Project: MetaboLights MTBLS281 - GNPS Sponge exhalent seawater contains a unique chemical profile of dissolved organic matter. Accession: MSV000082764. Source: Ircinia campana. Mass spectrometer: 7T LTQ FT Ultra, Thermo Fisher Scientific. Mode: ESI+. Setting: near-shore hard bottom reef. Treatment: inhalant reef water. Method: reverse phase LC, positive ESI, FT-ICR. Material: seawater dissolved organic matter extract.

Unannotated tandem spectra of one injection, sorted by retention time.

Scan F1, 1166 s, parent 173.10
m/z 144.9935: 9999
m/z 94.9027: 5470
m/z 131.8702: 4294
m/z 154.9465: 2934
m/z 131.0775: 2040
m/z 143.0827: 1748
m/z 128.9987: 1017
m/z 66.9158: 645
m/z 157.8954: 388

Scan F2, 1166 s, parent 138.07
m/z 95.9070: 9999
m/z 96.9436: 4367
m/z 110.0254: 3537
m/z 120.0669: 2627
m/z 121.0490: 1919
m/z 94.9364: 881
m/z 111.0133: 668

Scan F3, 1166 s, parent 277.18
m/z 259.0870: 9999
m/z 249.1670: 1893
m/z 231.0244: 1787
m/z 235.0130: 1460
m/z 241.1810: 1176
m/z 216.9544: 979
m/z 213.1745: 886
m/z 233.0822: 858
m/z 203.0856: 813
m/z 221.0286: 775

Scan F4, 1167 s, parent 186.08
m/z 167.9280: 9999
m/z 144.0572: 3232
m/z 125.9707: 2715
m/z 127.0541: 749
m/z 140.0762: 600
m/z 59.9487: 584
m/z 158.0156: 553
m/z 88.0235: 419
m/z 96.1113: 406
m/z 168.9542: 313

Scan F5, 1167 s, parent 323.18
m/z 305.0886: 9999
m/z 250.9918: 2614
m/z 277.2141: 1467
m/z 306.0048: 1077
m/z 287.1249: 1060
m/z 291.1246: 688
m/z 281.1893: 608
m/z 279.1135: 587
m/z 239.2338: 586
m/z 263.2803: 561

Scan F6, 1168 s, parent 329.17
m/z 311.0860: 9999
m/z 252.9689: 4296
m/z 245.1041: 2863
m/z 251.0096: 2494
m/z 283.1679: 2090
m/z 293.1789: 1581
m/z 217.0556: 1526
m/z 301.1856: 962
m/z 311.9938: 956
m/z 267.0369: 801

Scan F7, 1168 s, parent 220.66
m/z 203.1072: 9999
m/z 202.1077: 7587
m/z 179.0491: 4848
m/z 192.0978: 3457
m/z 204.1377: 2344
m/z 205.0506: 2123
m/z 177.0473: 1955
m/z 193.0510: 1841
m/z 174.9583: 1634
m/z 176.0437: 1610

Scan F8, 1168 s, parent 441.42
m/z 423.1617: 9999
m/z 405.1507: 1538
m/z 397.3116: 1431
m/z 423.9530: 1080
m/z 313.2264: 962
m/z 398.4363: 888
m/z 396.0907: 846
m/z 395.1170: 839
m/z 378.1560: 803
m/z 412.9380: 713

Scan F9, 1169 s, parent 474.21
m/z 455.2751: 9999
m/z 456.2114: 9525
m/z 457.2828: 3554
m/z 337.0885: 3042
m/z 437.1775: 2927
m/z 411.1726: 2384
m/z 429.1585: 2027
m/z 427.2370: 1828
m/z 431.1649: 1603
m/z 413.3767: 1399

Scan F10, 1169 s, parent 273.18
m/z 255.1473: 9999
m/z 133.0203: 1738
m/z 245.1030: 1510
m/z 227.0331: 1307
m/z 167.0161: 1284
m/z 231.0251: 1247
m/z 228.1068: 783
m/z 241.1346: 765
m/z 213.0655: 665
m/z 215.1085: 603

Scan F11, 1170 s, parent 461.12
m/z 443.1242: 9999
m/z 442.1532: 3361
m/z 415.2612: 2907
m/z 293.0712: 2817
m/z 425.1752: 2644
m/z 333.1489: 1503
m/z 424.1199: 1478
m/z 444.1648: 1333
m/z 397.1407: 1219
m/z 401.1103: 933

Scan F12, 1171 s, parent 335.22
m/z 317.1121: 9999
m/z 299.0474: 1597
m/z 289.1447: 1291
m/z 275.1707: 677
m/z 271.1511: 625
m/z 281.1676: 421
m/z 318.1646: 401
m/z 260.9691: 362
m/z 273.2447: 332
m/z 291.1781: 330

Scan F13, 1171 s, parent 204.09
m/z 185.9600: 9999
m/z 126.0046: 5956
m/z 167.9178: 3574
m/z 175.9629: 945
m/z 137.9304: 868
m/z 143.8419: 550
m/z 162.0137: 523
m/z 187.0609: 320
m/z 163.0722: 300
m/z 148.1116: 257

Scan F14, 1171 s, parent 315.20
m/z 297.0936: 9999
m/z 241.1143: 1712
m/z 255.2239: 1463
m/z 269.0733: 1093
m/z 279.1948: 942
m/z 259.0515: 666
m/z 177.0322: 629
m/z 271.2126: 612
m/z 215.1559: 481
m/z 251.0541: 423

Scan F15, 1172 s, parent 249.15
m/z 231.0564: 9999
m/z 189.1144: 1046
m/z 203.0260: 1005
m/z 221.1631: 984
m/z 206.9458: 682
m/z 213.2243: 548
m/z 193.1118: 419
m/z 232.0080: 395
m/z 205.1362: 345
m/z 147.0890: 271

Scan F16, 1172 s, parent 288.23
m/z 270.1410: 9999
m/z 116.9459: 7983
m/z 173.0605: 7968
m/z 131.0350: 6435
m/z 271.2668: 2468
m/z 175.0690: 2035
m/z 242.0926: 1395
m/z 252.1686: 1221
m/z 246.1427: 1100
m/z 88.0853: 1083

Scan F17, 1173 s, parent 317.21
m/z 299.1025: 9999
m/z 271.2060: 1626
m/z 281.0436: 1222
m/z 257.1716: 983
m/z 273.2262: 763
m/z 243.1824: 707
m/z 253.1783: 534
m/z 201.2148: 476
m/z 261.2643: 408
m/z 229.0666: 405

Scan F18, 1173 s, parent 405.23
m/z 387.1225: 9999
m/z 359.0735: 2386
m/z 369.1715: 2147
m/z 388.1565: 978
m/z 345.1320: 759
m/z 277.1931: 717
m/z 259.2867: 668
m/z 341.1321: 655
m/z 372.9304: 586
m/z 349.2332: 527

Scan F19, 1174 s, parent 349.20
m/z 331.0747: 9999
m/z 303.0837: 1494
m/z 313.1804: 1299
m/z 285.0518: 768
m/z 295.1126: 505
m/z 305.2522: 478
m/z 287.0313: 443
m/z 321.2556: 395
m/z 245.2545: 375
m/z 289.1291: 372

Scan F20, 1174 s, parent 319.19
m/z 301.0980: 9999
m/z 273.1461: 1881
m/z 283.0645: 1814
m/z 291.2245: 524
m/z 259.0238: 514
m/z 319.1853: 497
m/z 302.2288: 462
m/z 287.0798: 457
m/z 265.2593: 397
m/z 244.9959: 347

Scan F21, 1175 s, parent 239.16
m/z 221.0655: 9999
m/z 165.0378: 6591
m/z 147.0609: 3447
m/z 193.1184: 3376
m/z 211.0541: 1788
m/z 175.1000: 1570
m/z 137.1571: 1366
m/z 203.1937: 1266
m/z 152.9981: 1022
m/z 179.0413: 942

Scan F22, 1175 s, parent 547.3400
m/z 529.0576: 9999
m/z 487.3834: 5661
m/z 511.0396: 3439
m/z 530.3053: 1723
m/z 488.4424: 1173
m/z 503.1050: 1153
m/z 400.9230: 1024
m/z 388.3737: 998
m/z 501.1528: 987
m/z 485.8087: 868

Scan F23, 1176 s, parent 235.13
m/z 123.0042: 9999
m/z 217.0400: 4558
m/z 179.1086: 2937
m/z 193.0789: 1450
m/z 189.0438: 1076
m/z 207.0714: 779
m/z 81.0667: 730
m/z 175.0149: 711
m/z 191.0336: 482
m/z 193.8710: 433

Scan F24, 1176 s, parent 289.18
m/z 271.1029: 9999
m/z 116.9639: 3181
m/z 173.0245: 2646
m/z 130.9517: 1752
m/z 243.0784: 1733
m/z 171.0390: 1383
m/z 173.9892: 1269
m/z 261.1545: 953
m/z 225.1658: 920
m/z 253.1139: 784

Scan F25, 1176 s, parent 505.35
m/z 487.1694: 9999
m/z 469.1369: 3149
m/z 459.2452: 1454
m/z 337.2164: 926
m/z 488.0869: 859
m/z 460.1884: 823
m/z 439.3587: 572
m/z 441.3525: 569
m/z 461.0898: 493
m/z 442.0970: 489

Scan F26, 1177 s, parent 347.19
m/z 329.1225: 9999
m/z 301.0855: 1824
m/z 311.1131: 1179
m/z 283.1449: 671
m/z 219.2355: 603
m/z 347.1917: 590
m/z 319.0255: 497
m/z 330.1172: 482
m/z 247.1715: 464
m/z 287.1668: 370

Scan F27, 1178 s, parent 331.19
m/z 313.0684: 9999
m/z 285.1993: 1828
m/z 295.0904: 1465
m/z 269.1853: 667
m/z 267.1678: 633
m/z 203.1433: 632
m/z 271.1635: 629
m/z 287.0179: 619
m/z 314.2588: 609
m/z 289.1041: 599

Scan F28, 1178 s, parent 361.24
m/z 343.0490: 9999
m/z 325.2191: 1925
m/z 315.1536: 1065
m/z 361.2413: 817
m/z 344.2496: 685
m/z 301.0608: 655
m/z 319.2310: 462
m/z 329.0920: 462
m/z 316.2075: 428
m/z 215.1859: 379

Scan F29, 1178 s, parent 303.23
m/z 285.1319: 9999
m/z 243.0972: 1577
m/z 257.1766: 1445
m/z 267.1497: 869
m/z 286.2433: 794
m/z 245.2071: 527
m/z 259.1002: 525
m/z 275.0082: 474
m/z 233.0464: 420
m/z 229.0999: 369

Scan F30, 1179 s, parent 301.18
m/z 283.1383: 9999
m/z 149.0409: 2568
m/z 255.1491: 2347
m/z 265.1215: 1798
m/z 241.1791: 1062
m/z 259.0372: 908
m/z 237.1228: 801
m/z 301.1795: 759
m/z 227.2058: 756
m/z 284.2452: 596

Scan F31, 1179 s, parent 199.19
m/z 181.0002: 9999
m/z 157.0795: 3852
m/z 171.0943: 3336
m/z 153.0531: 2348
m/z 96.9185: 2345
m/z 83.0009: 1906
m/z 81.0677: 1795
m/z 110.9525: 1723
m/z 181.9471: 1611
m/z 167.1482: 1488

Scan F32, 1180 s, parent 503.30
m/z 485.1337: 9999
m/z 375.2637: 1761
m/z 486.2630: 1698
m/z 467.1169: 1093
m/z 457.1100: 794
m/z 441.2685: 657
m/z 449.2379: 598
m/z 458.3384: 483
m/z 471.0302: 426
m/z 376.2967: 413

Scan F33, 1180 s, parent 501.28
m/z 483.1337: 9999
m/z 373.1515: 1852
m/z 465.3035: 1838
m/z 455.2143: 1311
m/z 437.2055: 1049
m/z 484.0761: 864
m/z 355.2611: 794
m/z 457.2922: 711
m/z 403.1340: 546
m/z 469.0070: 471

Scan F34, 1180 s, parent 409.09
m/z 281.2163: 9999
m/z 391.1537: 3942
m/z 390.1606: 1628
m/z 363.0797: 1532
m/z 373.2088: 1437
m/z 231.1157: 1280
m/z 177.0620: 1032
m/z 169.0639: 809
m/z 364.1878: 558
m/z 162.9513: 537

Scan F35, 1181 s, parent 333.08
m/z 315.1110: 9999
m/z 287.1303: 1909
m/z 297.0898: 1753
m/z 289.1721: 950
m/z 273.0728: 851
m/z 314.1383: 836
m/z 305.0223: 694
m/z 271.2090: 554
m/z 269.2485: 415
m/z 259.1739: 298

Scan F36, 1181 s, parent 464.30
m/z 446.2094: 9999
m/z 428.1924: 4865
m/z 447.1403: 1465
m/z 445.3636: 1265
m/z 401.1114: 698
m/z 429.2168: 533
m/z 417.9847: 517
m/z 419.2803: 395
m/z 418.7141: 346
m/z 387.1387: 316

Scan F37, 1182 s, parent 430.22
m/z 412.1673: 9999
m/z 394.2227: 1810
m/z 384.1679: 1097
m/z 412.9690: 968
m/z 411.1451: 832
m/z 348.1263: 745
m/z 366.2986: 726
m/z 219.9936: 659
m/z 221.9299: 654
m/z 350.3194: 642

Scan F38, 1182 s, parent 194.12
m/z 166.0295: 9999
m/z 179.0357: 2174
m/z 175.9563: 676
m/z 152.9040: 464
m/z 135.0018: 323
m/z 152.0361: 285
m/z 177.1305: 283

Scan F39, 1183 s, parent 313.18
m/z 295.0716: 9999
m/z 266.9787: 2027
m/z 285.1682: 1892
m/z 277.0860: 1846
m/z 253.1612: 1456
m/z 229.1314: 1157
m/z 296.1470: 1049
m/z 249.1309: 723
m/z 257.0596: 716
m/z 175.0121: 589

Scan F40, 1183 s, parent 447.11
m/z 429.1673: 9999
m/z 432.1681: 6030
m/z 428.3253: 4975
m/z 433.2423: 1677
m/z 411.1275: 1628
m/z 430.1171: 1361
m/z 383.0950: 1182
m/z 319.3203: 1155
m/z 401.1233: 1143
m/z 403.2009: 993

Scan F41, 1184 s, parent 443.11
m/z 425.1963: 9999
m/z 424.2373: 2873
m/z 397.1484: 2463
m/z 315.2204: 1896
m/z 398.0536: 1236
m/z 407.1187: 1221
m/z 406.2013: 998
m/z 381.2559: 948
m/z 297.1862: 944
m/z 399.1125: 872

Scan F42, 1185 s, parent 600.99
m/z 583.0787: 9999
m/z 582.3442: 4067
m/z 454.9893: 3840
m/z 565.0366: 2373
m/z 556.2458: 1645
m/z 474.2885: 1512
m/z 539.2944: 1177
m/z 557.3811: 1066
m/z 555.1804: 988
m/z 472.9397: 961

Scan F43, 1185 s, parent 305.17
m/z 287.1139: 9999
m/z 259.1492: 1703
m/z 269.1174: 1446
m/z 245.1048: 1165
m/z 249.1259: 698
m/z 288.0525: 409
m/z 217.0934: 400
m/z 231.1440: 376
m/z 203.1581: 364
m/z 261.1361: 355

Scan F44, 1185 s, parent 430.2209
m/z 413.2107: 9999
m/z 412.2505: 3559
m/z 395.1868: 2590
m/z 414.2323: 1373
m/z 369.3554: 1205
m/z 385.2534: 1090
m/z 387.1720: 655
m/z 377.2541: 614
m/z 367.2912: 613
m/z 371.0463: 586

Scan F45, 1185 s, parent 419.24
m/z 401.1044: 9999
m/z 383.2088: 1941
m/z 373.1753: 1703
m/z 402.3363: 1229
m/z 359.0768: 1081
m/z 292.1721: 730
m/z 391.2115: 722
m/z 355.1534: 683
m/z 291.1586: 549
m/z 387.0355: 548

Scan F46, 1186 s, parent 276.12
m/z 258.1381: 9999
m/z 276.1182: 2971
m/z 248.0250: 2189
m/z 230.0069: 1188
m/z 235.0137: 1019
m/z 231.1203: 806
m/z 206.2068: 691
m/z 259.1036: 644
m/z 261.1607: 629
m/z 191.0235: 580

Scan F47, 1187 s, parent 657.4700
m/z 639.0492: 9999
m/z 529.2974: 4904
m/z 639.8982: 3593
m/z 621.2225: 1493
m/z 612.5120: 1308
m/z 291.0574: 1280
m/z 576.1954: 1099
m/z 539.7395: 908
m/z 363.3209: 904
m/z 599.2624: 843

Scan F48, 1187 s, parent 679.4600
m/z 679.4590: 9999
m/z 661.0419: 2246
m/z 551.1424: 614
m/z 661.7018: 542
m/z 621.0923: 470
m/z 643.3414: 405
m/z 563.5656: 400
m/z 662.3693: 356
m/z 393.2274: 323
m/z 310.3372: 321

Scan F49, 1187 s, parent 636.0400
m/z 618.1109: 9999
m/z 617.2515: 5776
m/z 582.5736: 3347
m/z 591.2244: 2983
m/z 599.0146: 2344
m/z 455.1375: 2311
m/z 600.8627: 1963
m/z 554.2951: 1916
m/z 597.0709: 1517
m/z 515.7735: 1376

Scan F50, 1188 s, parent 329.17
m/z 311.0842: 9999
m/z 217.0162: 4267
m/z 283.1235: 2119
m/z 201.1718: 1904
m/z 202.0849: 1737
m/z 132.9675: 1233
m/z 209.0822: 1183
m/z 293.0526: 938
m/z 265.1082: 676
m/z 269.0888: 632

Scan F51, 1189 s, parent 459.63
m/z 441.1436: 9999
m/z 442.1399: 2546
m/z 423.1426: 1577
m/z 331.0785: 1503
m/z 413.1359: 1016
m/z 424.1907: 970
m/z 414.1618: 817
m/z 397.2697: 619
m/z 399.4327: 542
m/z 333.0363: 494

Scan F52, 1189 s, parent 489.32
m/z 471.0650: 9999
m/z 453.0691: 2829
m/z 454.1011: 1254
m/z 445.3649: 1098
m/z 361.0840: 998
m/z 425.1896: 899
m/z 472.1051: 829
m/z 427.2564: 709
m/z 435.2801: 673
m/z 444.0271: 639

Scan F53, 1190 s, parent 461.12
m/z 443.1306: 9999
m/z 442.1914: 4409
m/z 425.2051: 2539
m/z 293.0663: 1970
m/z 416.1444: 1369
m/z 175.0683: 1117
m/z 415.0838: 971
m/z 315.0840: 969
m/z 401.0643: 949
m/z 424.2603: 840

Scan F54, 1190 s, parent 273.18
m/z 255.1354: 9999
m/z 273.1790: 2031
m/z 231.1702: 1611
m/z 227.1605: 1428
m/z 132.9988: 1393
m/z 213.2193: 1202
m/z 245.0215: 1181
m/z 229.0522: 972
m/z 237.1596: 803
m/z 256.1628: 777

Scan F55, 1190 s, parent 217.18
m/z 199.0845: 9999
m/z 175.0151: 4030
m/z 189.1201: 3383
m/z 171.0623: 2270
m/z 173.0613: 1661
m/z 200.0401: 1605
m/z 175.8121: 1135
m/z 135.1322: 1098
m/z 159.1557: 923
m/z 156.9841: 839

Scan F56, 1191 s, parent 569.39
m/z 551.0325: 9999
m/z 327.1684: 4834
m/z 552.1277: 3462
m/z 533.1880: 2505
m/z 525.4890: 2147
m/z 509.0948: 1819
m/z 441.1461: 1758
m/z 537.1218: 1318
m/z 186.0327: 1177
m/z 523.0864: 1160

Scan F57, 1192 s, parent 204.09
m/z 186.0439: 9999
m/z 125.9869: 5395
m/z 167.9002: 4148
m/z 138.0195: 1191
m/z 144.1110: 881
m/z 158.0517: 557
m/z 187.0506: 511
m/z 176.1383: 494
m/z 162.0038: 426
m/z 160.1633: 270

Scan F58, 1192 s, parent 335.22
m/z 317.0580: 9999
m/z 289.1980: 1693
m/z 299.1784: 1526
m/z 318.0847: 1020
m/z 271.3065: 629
m/z 275.0870: 551
m/z 261.1354: 371
m/z 281.1151: 312
m/z 307.2932: 300
m/z 204.9210: 287

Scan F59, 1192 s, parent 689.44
m/z 670.9356: 9999
m/z 653.0684: 1860
m/z 672.2829: 1598
m/z 671.6993: 1410
m/z 562.1816: 1189
m/z 628.0263: 1142
m/z 520.2724: 1074
m/z 629.3076: 1038
m/z 653.9470: 1031
m/z 661.1873: 975

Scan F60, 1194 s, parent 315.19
m/z 297.0915: 9999
m/z 269.2581: 1550
m/z 279.2491: 1400
m/z 255.3053: 1128
m/z 241.0975: 1052
m/z 287.2430: 741
m/z 251.1589: 632
m/z 298.1591: 581
m/z 189.0839: 457
m/z 283.1508: 388

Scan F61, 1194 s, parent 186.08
m/z 167.9563: 9999
m/z 144.0532: 4077
m/z 125.9373: 2231
m/z 142.0774: 983
m/z 139.9884: 968
m/z 137.9531: 873
m/z 126.9662: 585
m/z 169.2126: 484
m/z 59.9235: 420
m/z 156.0296: 372

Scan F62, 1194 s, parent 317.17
m/z 299.1098: 9999
m/z 271.1537: 3261
m/z 281.0833: 1192
m/z 257.2546: 708
m/z 300.2260: 656
m/z 242.9468: 563
m/z 284.9935: 550
m/z 275.0858: 508
m/z 289.0708: 470
m/z 261.1924: 466

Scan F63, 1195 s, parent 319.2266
m/z 301.1252: 9999
m/z 273.0861: 1295
m/z 283.1458: 1067
m/z 258.9916: 594
m/z 255.1002: 486
m/z 203.1336: 406
m/z 275.0615: 388
m/z 302.2117: 384
m/z 245.0298: 382
m/z 231.0558: 368

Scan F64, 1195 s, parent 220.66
m/z 202.0881: 9999
m/z 203.0605: 9027
m/z 193.1873: 4433
m/z 204.2419: 3693
m/z 179.0620: 3637
m/z 161.0822: 3274
m/z 177.9923: 2717
m/z 175.0581: 2649
m/z 176.1747: 1992
m/z 177.1178: 1535

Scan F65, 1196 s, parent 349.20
m/z 331.1234: 9999
m/z 313.1797: 1732
m/z 303.1440: 1416
m/z 330.2956: 1043
m/z 332.1262: 875
m/z 317.0838: 739
m/z 285.2314: 537
m/z 289.2862: 512
m/z 287.1419: 484
m/z 291.1334: 442

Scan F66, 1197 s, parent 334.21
m/z 316.1574: 9999
m/z 317.1154: 2336
m/z 288.0774: 1526
m/z 298.2389: 1498
m/z 306.1985: 958
m/z 272.1647: 697
m/z 274.0799: 686
m/z 289.1051: 637
m/z 234.1498: 591
m/z 217.9541: 579

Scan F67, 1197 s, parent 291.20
m/z 273.0269: 9999
m/z 231.0832: 2573
m/z 245.1512: 1326
m/z 262.9945: 923
m/z 249.2253: 702
m/z 217.1244: 684
m/z 255.0748: 595
m/z 247.2630: 594
m/z 246.0595: 579
m/z 203.1564: 554

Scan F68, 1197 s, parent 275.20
m/z 257.1002: 9999
m/z 229.1444: 1294
m/z 247.2458: 1007
m/z 215.1023: 929
m/z 258.2766: 742
m/z 219.1270: 741
m/z 242.9751: 492
m/z 201.1988: 484
m/z 175.1036: 473
m/z 213.0966: 425

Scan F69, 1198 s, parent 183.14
m/z 137.0142: 9999
m/z 165.0612: 6435
m/z 141.8181: 2491
m/z 109.0917: 1638
m/z 95.0495: 888
m/z 122.9232: 845
m/z 80.9629: 469
m/z 166.1682: 446
m/z 141.0271: 435
m/z 155.1195: 429

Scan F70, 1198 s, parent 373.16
m/z 355.0523: 9999
m/z 341.0584: 2347
m/z 323.0078: 2287
m/z 354.2760: 1313
m/z 303.0128: 1278
m/z 261.0786: 1024
m/z 327.0910: 774
m/z 336.9083: 675
m/z 313.1347: 546
m/z 309.2120: 446

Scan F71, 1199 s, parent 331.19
m/z 313.0909: 9999
m/z 285.3096: 1440
m/z 295.2349: 894
m/z 267.0697: 803
m/z 287.2660: 677
m/z 271.1827: 461
m/z 314.2441: 449
m/z 303.2261: 428
m/z 286.1119: 332
m/z 275.1002: 324

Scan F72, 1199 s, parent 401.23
m/z 383.1559: 9999
m/z 355.1451: 1782
m/z 384.1985: 1097
m/z 357.1306: 1027
m/z 343.0461: 1020
m/z 274.2194: 983
m/z 365.2165: 796
m/z 236.2377: 695
m/z 356.3522: 592
m/z 173.0224: 554

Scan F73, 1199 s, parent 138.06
m/z 95.9904: 9999
m/z 109.9442: 2500
m/z 119.9721: 2058
m/z 120.9727: 1517
m/z 68.9017: 1410
m/z 81.9888: 969
m/z 94.8653: 667
m/z 67.9448: 447
m/z 82.9245: 231

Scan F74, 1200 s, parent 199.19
m/z 181.0358: 9999
m/z 156.8927: 3331
m/z 171.0461: 2596
m/z 98.0046: 2384
m/z 182.1005: 2179
m/z 97.0722: 1859
m/z 80.9793: 1772
m/z 107.8839: 1512
m/z 83.0215: 1451
m/z 121.0135: 1420

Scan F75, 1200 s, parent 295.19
m/z 277.0781: 9999
m/z 221.0103: 3513
m/z 239.0201: 2903
m/z 259.1663: 1782
m/z 249.1185: 1594
m/z 278.1353: 1345
m/z 267.1239: 944
m/z 235.1762: 942
m/z 251.1304: 790
m/z 253.0979: 668

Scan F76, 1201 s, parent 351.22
m/z 333.1763: 9999
m/z 315.1533: 2120
m/z 305.0263: 1427
m/z 334.0395: 1201
m/z 307.1866: 754
m/z 332.1175: 731
m/z 263.1711: 666
m/z 319.1074: 621
m/z 305.7953: 446
m/z 291.2611: 414

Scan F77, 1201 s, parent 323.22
m/z 305.0123: 9999
m/z 295.1728: 2925
m/z 277.2150: 2015
m/z 287.1313: 1171
m/z 279.2502: 789
m/z 281.2201: 685
m/z 267.1081: 620
m/z 268.1229: 614
m/z 306.0867: 461
m/z 269.0728: 431

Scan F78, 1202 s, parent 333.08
m/z 315.0718: 9999
m/z 297.1531: 2330
m/z 287.0294: 2053
m/z 314.1882: 1145
m/z 289.1136: 968
m/z 305.1447: 896
m/z 271.0982: 603
m/z 241.1878: 555
m/z 316.1986: 550
m/z 255.1140: 498

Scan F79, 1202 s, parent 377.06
m/z 359.0491: 9999
m/z 249.1017: 3935
m/z 358.2533: 1930
m/z 220.9613: 1870
m/z 231.0143: 1534
m/z 331.0393: 1407
m/z 341.1112: 619
m/z 317.1390: 506
m/z 333.1009: 485
m/z 332.0698: 429

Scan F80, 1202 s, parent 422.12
m/z 404.1052: 9999
m/z 377.1528: 6279
m/z 403.0092: 5292
m/z 385.1524: 2231
m/z 405.0746: 1985
m/z 358.9467: 1850
m/z 387.1575: 1820
m/z 386.3494: 1798
m/z 378.2769: 1586
m/z 376.1269: 1449

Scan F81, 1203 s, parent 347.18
m/z 329.1153: 9999
m/z 311.1339: 2167
m/z 301.1571: 1407
m/z 302.1607: 1094
m/z 328.1948: 970
m/z 287.2393: 906
m/z 330.0535: 646
m/z 303.0576: 534
m/z 314.8943: 506
m/z 283.1678: 488

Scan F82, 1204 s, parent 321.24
m/z 303.0578: 9999
m/z 285.1418: 1534
m/z 275.1335: 1271
m/z 289.2210: 1100
m/z 261.0085: 883
m/z 304.0049: 698
m/z 278.9810: 671
m/z 293.1410: 597
m/z 267.2214: 522
m/z 263.1051: 441

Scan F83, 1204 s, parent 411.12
m/z 393.1068: 9999
m/z 283.2572: 3662
m/z 265.1687: 2380
m/z 392.2964: 2234
m/z 365.1339: 1443
m/z 284.1671: 1427
m/z 266.2618: 1324
m/z 375.1635: 1221
m/z 382.9405: 1131
m/z 367.0433: 944

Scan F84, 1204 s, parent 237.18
m/z 219.0199: 9999
m/z 201.1001: 1000
m/z 222.1086: 981
m/z 209.0865: 881
m/z 181.1422: 823
m/z 194.9906: 669
m/z 191.0553: 652
m/z 176.9872: 489
m/z 173.1372: 451
m/z 163.0745: 425

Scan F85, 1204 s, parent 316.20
m/z 298.1272: 9999
m/z 270.2536: 2824
m/z 299.1839: 2549
m/z 274.2236: 1680
m/z 260.1395: 1629
m/z 189.0411: 1616
m/z 280.1870: 1201
m/z 246.0283: 880
m/z 224.1885: 873
m/z 215.1751: 835

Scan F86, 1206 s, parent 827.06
m/z 808.9784: 9999
m/z 669.4619: 6732
m/z 659.2584: 5374
m/z 783.3131: 4483
m/z 695.3990: 3780
m/z 662.5345: 3725
m/z 765.2603: 3716
m/z 660.9271: 3514
m/z 726.5567: 3393
m/z 633.0523: 3372

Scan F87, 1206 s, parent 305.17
m/z 287.0831: 9999
m/z 259.0934: 2087
m/z 288.0175: 1293
m/z 268.8741: 930
m/z 241.0737: 926
m/z 277.1469: 667
m/z 261.1723: 654
m/z 245.1303: 569
m/z 190.9816: 562
m/z 243.1373: 467

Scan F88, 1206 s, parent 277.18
m/z 259.1389: 9999
m/z 235.0469: 1310
m/z 217.1290: 1273
m/z 231.0742: 1206
m/z 249.1823: 1011
m/z 245.2131: 858
m/z 203.1589: 794
m/z 191.0581: 697
m/z 233.1707: 679
m/z 220.9748: 657

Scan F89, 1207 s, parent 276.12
m/z 258.1000: 9999
m/z 230.1226: 2561
m/z 248.0930: 1849
m/z 259.0729: 1647
m/z 234.0819: 1442
m/z 216.0878: 1418
m/z 203.1485: 1335
m/z 232.0221: 1250
m/z 220.1360: 1149
m/z 231.1629: 1086

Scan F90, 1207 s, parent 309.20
m/z 291.1329: 9999
m/z 273.0175: 2440
m/z 309.2026: 1839
m/z 263.0888: 1378
m/z 249.1088: 836
m/z 245.1385: 829
m/z 292.1897: 821
m/z 247.2320: 651
m/z 290.3173: 549
m/z 265.1548: 474

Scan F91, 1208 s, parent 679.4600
m/z 679.4684: 9999
m/z 661.1714: 3110
m/z 643.3027: 1023
m/z 621.2542: 659
m/z 551.2803: 636
m/z 633.0770: 482
m/z 662.3021: 421
m/z 635.1846: 381
m/z 626.2614: 295
m/z 447.5432: 287

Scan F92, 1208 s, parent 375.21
m/z 357.1129: 9999
m/z 339.1032: 1537
m/z 329.1127: 1213
m/z 356.0950: 934
m/z 331.3047: 839
m/z 358.0634: 732
m/z 330.7373: 567
m/z 328.2097: 506
m/z 299.2085: 473
m/z 315.0845: 402

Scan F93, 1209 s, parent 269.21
m/z 251.0775: 9999
m/z 223.0914: 1272
m/z 170.9240: 1186
m/z 233.1497: 841
m/z 241.1474: 726
m/z 252.1993: 458
m/z 227.1154: 448
m/z 155.1794: 365
m/z 213.1326: 358
m/z 121.0108: 241

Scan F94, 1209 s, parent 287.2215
m/z 270.1251: 9999
m/z 260.1022: 1132
m/z 271.1040: 724
m/z 244.1694: 628
m/z 252.1846: 602
m/z 242.1976: 492
m/z 232.0474: 406
m/z 228.0824: 351
m/z 190.1835: 343
m/z 186.0669: 330

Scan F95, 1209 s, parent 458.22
m/z 440.1573: 9999
m/z 422.1687: 9892
m/z 439.2099: 3444
m/z 414.1147: 2707
m/z 219.1892: 2086
m/z 413.1700: 962
m/z 421.4195: 944
m/z 396.3477: 923
m/z 378.2958: 774
m/z 441.0207: 733

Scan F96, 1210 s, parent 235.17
m/z 217.0311: 9999
m/z 179.0506: 5327
m/z 189.0782: 2074
m/z 207.1369: 1900
m/z 193.2481: 1817
m/z 175.0508: 1511
m/z 218.0658: 1181
m/z 199.0256: 1090
m/z 161.0211: 820
m/z 147.1089: 770

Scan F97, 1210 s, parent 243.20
m/z 225.0669: 9999
m/z 197.0751: 1300
m/z 215.1025: 1042
m/z 169.0398: 808
m/z 207.1234: 789
m/z 198.0324: 701
m/z 201.0170: 657
m/z 199.1663: 583
m/z 226.1822: 576
m/z 211.0422: 498

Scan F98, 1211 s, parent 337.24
m/z 319.1147: 9999
m/z 291.1508: 1582
m/z 301.0946: 1391
m/z 320.1200: 1321
m/z 293.2385: 923
m/z 273.2618: 749
m/z 277.1519: 555
m/z 305.1696: 450
m/z 309.3759: 321
m/z 235.2844: 268

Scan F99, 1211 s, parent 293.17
m/z 275.0897: 9999
m/z 219.1160: 2218
m/z 257.2903: 1488
m/z 220.1382: 1474
m/z 247.0695: 1354
m/z 260.9955: 1134
m/z 233.1276: 895
m/z 265.0880: 871
m/z 237.2386: 520
m/z 249.1208: 513

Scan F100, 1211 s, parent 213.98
m/z 196.0953: 9999
m/z 172.8569: 6241
m/z 195.0927: 4620
m/z 168.0465: 2175
m/z 196.9542: 2127
m/z 154.0021: 1598
m/z 158.0406: 1565
m/z 172.1033: 1457
m/z 185.9911: 1206
m/z 177.0071: 1095

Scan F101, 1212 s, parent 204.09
m/z 185.9924: 9999
m/z 125.9438: 7109
m/z 167.9383: 4873
m/z 138.1118: 1324
m/z 175.9274: 699
m/z 162.0473: 569
m/z 144.0847: 312
m/z 160.1416: 299
m/z 163.1021: 264
m/z 160.9738: 237

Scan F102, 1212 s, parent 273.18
m/z 255.1154: 9999
m/z 245.0439: 2372
m/z 227.2592: 2191
m/z 213.2314: 2136
m/z 256.1690: 1941
m/z 215.1722: 1744
m/z 132.9706: 1559
m/z 229.0943: 1371
m/z 237.2119: 1235
m/z 214.0982: 907

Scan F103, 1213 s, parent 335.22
m/z 317.1655: 9999
m/z 289.1499: 1532
m/z 299.0903: 1243
m/z 275.2116: 670
m/z 318.1045: 591
m/z 307.0565: 561
m/z 261.0792: 553
m/z 290.3148: 542
m/z 271.1266: 398
m/z 243.1212: 383

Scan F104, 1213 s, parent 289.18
m/z 271.0743: 9999
m/z 243.0762: 2162
m/z 229.0598: 1988
m/z 261.1242: 1439
m/z 233.1668: 833
m/z 272.0781: 801
m/z 247.2771: 798
m/z 245.1194: 788
m/z 231.1741: 645
m/z 229.8701: 641

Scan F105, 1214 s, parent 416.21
m/z 398.0338: 9999
m/z 371.2200: 4963
m/z 398.9499: 4924
m/z 372.3230: 2450
m/z 339.1318: 2263
m/z 370.2077: 1911
m/z 397.2094: 1522
m/z 357.2168: 1428
m/z 358.2570: 1411
m/z 388.0446: 1351

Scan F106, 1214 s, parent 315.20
m/z 297.0755: 9999
m/z 269.0375: 2719
m/z 255.1695: 1659
m/z 279.2926: 1460
m/z 241.1129: 1399
m/z 315.2039: 1371
m/z 287.1125: 1106
m/z 187.1432: 816
m/z 273.0855: 768
m/z 188.1995: 751

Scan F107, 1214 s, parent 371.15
m/z 339.1478: 9999
m/z 246.0546: 7768
m/z 353.1536: 6240
m/z 321.0175: 1521
m/z 325.1212: 1173
m/z 352.1582: 1120
m/z 245.1191: 998
m/z 335.1856: 596
m/z 327.2036: 574
m/z 357.0739: 568

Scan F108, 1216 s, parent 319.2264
m/z 301.1463: 9999
m/z 283.2174: 6020
m/z 273.1374: 3017
m/z 255.2298: 1382
m/z 183.0251: 795
m/z 241.0855: 745
m/z 235.1816: 741
m/z 275.1302: 707
m/z 259.0493: 619
m/z 245.0172: 548

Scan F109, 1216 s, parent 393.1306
m/z 375.1170: 9999
m/z 349.0383: 2345
m/z 268.1441: 1893
m/z 361.2267: 1667
m/z 374.2279: 1352
m/z 357.0311: 1284
m/z 310.2623: 1124
m/z 333.1976: 1087
m/z 302.8893: 1046
m/z 277.0678: 983

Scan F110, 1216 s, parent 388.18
m/z 370.9730: 9999
m/z 339.0174: 2445
m/z 370.2356: 1846
m/z 246.0090: 589
m/z 321.1401: 529
m/z 245.1991: 366
m/z 246.9280: 242
m/z 353.0526: 230
m/z 342.1725: 213

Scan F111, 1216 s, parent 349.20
m/z 331.1558: 9999
m/z 313.0797: 1749
m/z 303.1157: 1531
m/z 330.3565: 1028
m/z 332.1466: 805
m/z 285.1971: 781
m/z 321.3103: 730
m/z 289.1025: 691
m/z 180.9702: 543
m/z 317.1769: 443

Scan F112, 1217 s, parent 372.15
m/z 246.0579: 9999
m/z 340.0745: 8036
m/z 339.1682: 7729
m/z 247.0869: 5580
m/z 354.1345: 2966
m/z 353.1541: 2751
m/z 322.1360: 1383
m/z 245.0832: 788
m/z 355.0938: 690
m/z 321.0938: 665

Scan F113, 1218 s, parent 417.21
m/z 399.1510: 9999
m/z 381.3228: 1494
m/z 372.0833: 1412
m/z 371.1658: 1290
m/z 398.1071: 1144
m/z 357.2270: 1075
m/z 340.1691: 1061
m/z 400.2200: 1001
m/z 339.1188: 720
m/z 257.1761: 612

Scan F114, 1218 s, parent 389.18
m/z 371.1472: 9999
m/z 372.0425: 9491
m/z 340.1477: 3427
m/z 343.2738: 1638
m/z 345.2736: 1255
m/z 357.0773: 1174
m/z 353.2233: 1112
m/z 329.1440: 999
m/z 309.1045: 781
m/z 325.1967: 528

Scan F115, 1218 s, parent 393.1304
m/z 376.1101: 9999
m/z 375.1645: 2898
m/z 331.2061: 2488
m/z 267.9543: 1804
m/z 348.0878: 1695
m/z 350.1791: 1549
m/z 377.1963: 1428
m/z 349.1190: 1378
m/z 221.1517: 1228
m/z 310.2982: 1202

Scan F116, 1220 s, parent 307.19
m/z 289.0663: 9999
m/z 290.0495: 1327
m/z 271.0301: 1321
m/z 261.1537: 1246
m/z 247.0014: 718
m/z 279.1598: 550
m/z 288.1579: 536
m/z 262.1562: 469
m/z 221.1947: 422
m/z 167.0618: 366

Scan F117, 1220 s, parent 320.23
m/z 302.1109: 9999
m/z 284.1816: 3027
m/z 274.1452: 1966
m/z 303.0331: 1811
m/z 246.0986: 1080
m/z 260.1901: 1047
m/z 320.2305: 872
m/z 278.1711: 760
m/z 242.0762: 755
m/z 292.1472: 685

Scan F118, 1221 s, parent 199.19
m/z 181.0773: 9999
m/z 181.9619: 2965
m/z 171.0514: 2442
m/z 157.0949: 2331
m/z 111.0299: 2310
m/z 68.9287: 1401
m/z 184.1252: 1365
m/z 138.9622: 1341
m/z 84.0729: 1304
m/z 143.0231: 1257
